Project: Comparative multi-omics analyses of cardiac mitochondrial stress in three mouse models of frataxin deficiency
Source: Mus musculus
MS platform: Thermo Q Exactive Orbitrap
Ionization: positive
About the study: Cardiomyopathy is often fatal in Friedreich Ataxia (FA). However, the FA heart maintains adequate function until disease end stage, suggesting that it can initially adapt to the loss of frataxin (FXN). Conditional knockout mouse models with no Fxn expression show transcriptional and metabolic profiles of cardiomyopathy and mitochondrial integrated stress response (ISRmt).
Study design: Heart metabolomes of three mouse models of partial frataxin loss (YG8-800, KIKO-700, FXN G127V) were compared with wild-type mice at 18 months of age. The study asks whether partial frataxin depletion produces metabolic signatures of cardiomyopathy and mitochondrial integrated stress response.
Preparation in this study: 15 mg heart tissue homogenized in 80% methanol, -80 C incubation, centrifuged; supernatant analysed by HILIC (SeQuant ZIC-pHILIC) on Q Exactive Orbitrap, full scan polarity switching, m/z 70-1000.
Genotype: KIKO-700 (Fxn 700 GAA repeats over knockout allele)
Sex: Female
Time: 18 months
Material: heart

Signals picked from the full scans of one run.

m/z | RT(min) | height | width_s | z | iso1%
181.015 | 0.12 | 1.5e5 | 53 | - | -
139.988 | 0.12 | 4.3e4 | 36 | - | -
233.971 | 0.32 | 2.7e4 | 99 | - | -
190.020 | 0.72 | 2.9e4 | 102 | - | -
132.077 | 1.01 | 1.7e5 | 15 | - | -
114.063 | 1.01 | 4.2e4 | 64 | - | -
268.999 | 1.05 | 1.9e5 | 39 | - | -
162.113 | 1.07 | 8.1e4 | 16 | - | -
250.903 | 1.56 | 3.5e4 | 92 | - | -
80.948 | 1.70 | 4.4e4 | 73 | - | -
708.513 | 1.78 | 1.6e5 | 6 | 1 | 49
884.544 | 1.78 | 1.5e5 | 8 | 1 | 59
721.507 | 1.78 | 8.2e4 | 8 | 1 | 53
680.481 | 1.81 | 2.8e5 | 8 | 1 | 50
663.454 | 1.81 | 2.2e5 | 8 | - | -
549.416 | 1.81 | 2.0e5 | 8 | 2 | 64
548.301 | 1.81 | 1.8e5 | 8 | 1 | 39
531.274 | 1.81 | 1.3e5 | 6 | 1 | 36
578.437 | 1.81 | 1.3e5 | 6 | 2 | 66
576.332 | 1.81 | 1.2e5 | 6 | 1 | 41
607.458 | 1.81 | 1.1e5 | 6 | 2 | 65
385.274 | 1.81 | 1.0e5 | 9 | - | -
636.479 | 1.81 | 8.6e4 | 8 | 2 | 77
836.544 | 1.81 | 8.3e4 | 13 | 1 | 48
433.332 | 1.81 | 7.0e4 | 9 | - | -
449.349 | 1.81 | 6.9e4 | 19 | - | -
589.328 | 1.81 | 6.5e4 | 6 | - | -
337.274 | 1.81 | 6.0e4 | 6 | - | -
665.500 | 1.81 | 5.0e4 | 6 | 2 | 71
637.305 | 1.81 | 4.3e4 | 5 | - | -
776.232 | 1.81 | 4.0e4 | 5 | - | -
100.740 | 1.81 | 3.8e4 | 5 | - | -
766.559 | 1.81 | 3.3e4 | 5 | - | -
654.332 | 1.83 | 1.9e5 | 9 | 1 | 37
697.453 | 1.83 | 1.9e5 | 10 | 2 | 73
763.492 | 1.83 | 1.7e5 | 10 | 2 | 79
653.427 | 1.83 | 1.5e5 | 10 | 2 | 75
536.166 | 1.83 | 1.3e5 | 10 | 1 | 48
807.519 | 1.83 | 1.3e5 | 7 | 1 | 30
554.176 | 1.83 | 1.1e5 | 10 | 1 | 57
